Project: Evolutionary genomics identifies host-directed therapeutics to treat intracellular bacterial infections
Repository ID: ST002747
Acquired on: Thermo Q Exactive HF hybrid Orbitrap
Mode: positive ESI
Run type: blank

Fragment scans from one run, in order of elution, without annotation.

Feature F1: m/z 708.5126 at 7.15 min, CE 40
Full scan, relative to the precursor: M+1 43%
(57.0708 : 59),(88.1131 : 16),(327.0778 : 100),(383.1418 : 52),(439.2038 : 87),(495.2654 : 54),(551.3267 : 31),(555.1417 : 15),(607.3911 : 50),(663.4544 : 58)

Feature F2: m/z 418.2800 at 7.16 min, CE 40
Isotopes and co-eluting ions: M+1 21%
(65.9954 : 8),(88.1128 : 100),(128.1648 : 10),(135.8478 : 8),(301.7786 : 30)

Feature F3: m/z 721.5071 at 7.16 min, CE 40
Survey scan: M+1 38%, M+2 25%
(59.0613 : 100),(301.7816 : 3)

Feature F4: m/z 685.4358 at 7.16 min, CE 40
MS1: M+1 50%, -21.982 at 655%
(55.2096 : 10),(94.6429 : 11),(103.3984 : 11),(207.5260 : 11),(301.7830 : 17),(525.8588 : 13),(685.4338 : 100)

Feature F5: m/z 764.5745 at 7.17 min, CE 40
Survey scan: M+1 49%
(60.0817 : 9),(102.1284 : 100)

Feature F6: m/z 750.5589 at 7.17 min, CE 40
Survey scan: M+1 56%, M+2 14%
(88.1129 : 100)

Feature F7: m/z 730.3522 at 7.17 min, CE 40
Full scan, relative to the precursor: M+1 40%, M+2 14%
(58.0522 : 30),(88.1129 : 30),(105.0061 : 32),(180.9660 : 44),(198.0481 : 32),(265.9038 : 40),(301.7854 : 57),(730.3504 : 100)

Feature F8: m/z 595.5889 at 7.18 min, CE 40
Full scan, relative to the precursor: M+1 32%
(59.0613 : 100),(81.0458 : 12),(144.1603 : 11),(230.1931 : 11),(301.7781 : 25),(301.8116 : 20),(426.7222 : 12)

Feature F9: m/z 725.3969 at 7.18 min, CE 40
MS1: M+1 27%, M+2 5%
(53.9122 : 47),(57.0710 : 67),(59.0611 : 50),(73.9620 : 49),(301.7837 : 100),(411.9713 : 42)

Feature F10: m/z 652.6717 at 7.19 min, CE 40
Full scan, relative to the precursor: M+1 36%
(88.1128 : 100),(301.7911 : 9)

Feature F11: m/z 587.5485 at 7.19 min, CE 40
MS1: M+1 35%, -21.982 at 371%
(56.1987 : 8),(238.7430 : 10),(258.6658 : 9),(301.7903 : 38),(587.5492 : 100)

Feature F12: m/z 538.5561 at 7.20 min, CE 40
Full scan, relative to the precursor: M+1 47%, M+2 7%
(57.0709 : 10),(58.0660 : 100),(76.0765 : 39),(281.2968 : 9),(282.2760 : 24),(283.2828 : 29),(299.3040 : 6),(300.3099 : 9),(507.5143 : 13),(538.5554 : 61)

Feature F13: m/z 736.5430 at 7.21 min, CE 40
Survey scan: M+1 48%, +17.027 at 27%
(57.0708 : 5),(74.0973 : 100),(88.1127 : 3),(301.7739 : 5),(301.8136 : 6),(655.4159 : 3)

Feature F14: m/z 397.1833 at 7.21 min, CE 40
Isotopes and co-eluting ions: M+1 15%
(77.3060 : 7),(121.8268 : 6),(164.3548 : 7),(222.9645 : 6),(312.3842 : 7),(397.1833 : 100)

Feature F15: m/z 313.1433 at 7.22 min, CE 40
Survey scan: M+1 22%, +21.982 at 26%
(57.0710 : 9),(74.0840 : 4),(77.9548 : 4),(83.0859 : 4),(91.0550 : 100),(149.0234 : 30),(159.0220 : 7),(168.0272 : 4),(256.1194 : 4),(284.0814 : 4)

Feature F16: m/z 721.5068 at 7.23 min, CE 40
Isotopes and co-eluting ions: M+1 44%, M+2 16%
(59.0613 : 100),(301.8026 : 4)

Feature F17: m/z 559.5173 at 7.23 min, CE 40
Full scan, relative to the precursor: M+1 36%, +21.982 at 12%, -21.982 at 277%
(59.0614 : 14),(301.7795 : 21),(385.0314 : 11),(465.0303 : 10),(559.5181 : 100)

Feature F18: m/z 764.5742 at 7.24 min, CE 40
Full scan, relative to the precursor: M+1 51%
(60.0817 : 9),(102.1284 : 100)

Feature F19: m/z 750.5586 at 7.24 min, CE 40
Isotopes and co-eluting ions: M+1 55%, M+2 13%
(88.1128 : 100)

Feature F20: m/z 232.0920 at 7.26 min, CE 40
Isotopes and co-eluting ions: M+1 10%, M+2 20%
(87.9264 : 8),(160.8433 : 6),(182.8438 : 7),(194.9698 : 7),(232.0925 : 100)

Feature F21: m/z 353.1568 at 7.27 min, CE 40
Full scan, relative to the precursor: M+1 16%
(80.9488 : 5),(81.0704 : 3),(94.0233 : 3),(154.1234 : 5),(171.1493 : 3),(301.7940 : 4),(353.1575 : 100)

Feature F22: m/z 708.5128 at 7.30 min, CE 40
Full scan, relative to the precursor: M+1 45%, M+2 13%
(57.0708 : 60),(59.0614 : 44),(301.8065 : 33),(327.0786 : 100),(383.1416 : 48),(439.2046 : 100),(495.2655 : 85),(551.3295 : 33),(607.3956 : 69),(663.4533 : 80)

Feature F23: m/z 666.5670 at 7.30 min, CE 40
(57.0708 : 6),(60.0818 : 6),(102.1283 : 100),(161.0964 : 46),(203.1063 : 19),(217.1596 : 8),(282.2795 : 8),(301.8024 : 8),(310.3122 : 7),(529.4631 : 7)

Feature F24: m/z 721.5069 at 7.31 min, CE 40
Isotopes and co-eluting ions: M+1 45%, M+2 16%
(59.0613 : 100),(301.7836 : 5)

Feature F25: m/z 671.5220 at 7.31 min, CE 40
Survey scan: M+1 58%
(94.9126 : 13),(301.8070 : 40),(451.3738 : 20),(569.4542 : 40),(671.5222 : 100)

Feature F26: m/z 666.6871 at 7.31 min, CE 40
(57.0708 : 13),(60.0818 : 9),(102.1284 : 94),(161.0964 : 100),(203.1071 : 42),(217.1596 : 11),(261.1494 : 7),(282.2797 : 6),(310.3109 : 8),(529.4608 : 9)

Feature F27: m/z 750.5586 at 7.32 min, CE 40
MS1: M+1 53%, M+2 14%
(88.1129 : 100),(102.1284 : 5)

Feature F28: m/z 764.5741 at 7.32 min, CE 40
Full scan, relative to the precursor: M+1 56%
(60.0817 : 8),(102.1283 : 100)

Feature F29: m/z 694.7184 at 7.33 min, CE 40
(57.0709 : 6),(60.0817 : 8),(102.1284 : 100),(161.0965 : 5),(310.3109 : 12),(327.0779 : 4),(439.2044 : 4),(593.5995 : 3)

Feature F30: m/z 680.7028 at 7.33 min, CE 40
(57.0707 : 8),(88.1128 : 100),(161.0964 : 5),(301.7966 : 5),(310.3091 : 5),(327.0786 : 10),(383.1437 : 5),(439.2039 : 9),(495.2662 : 7),(607.3929 : 6)
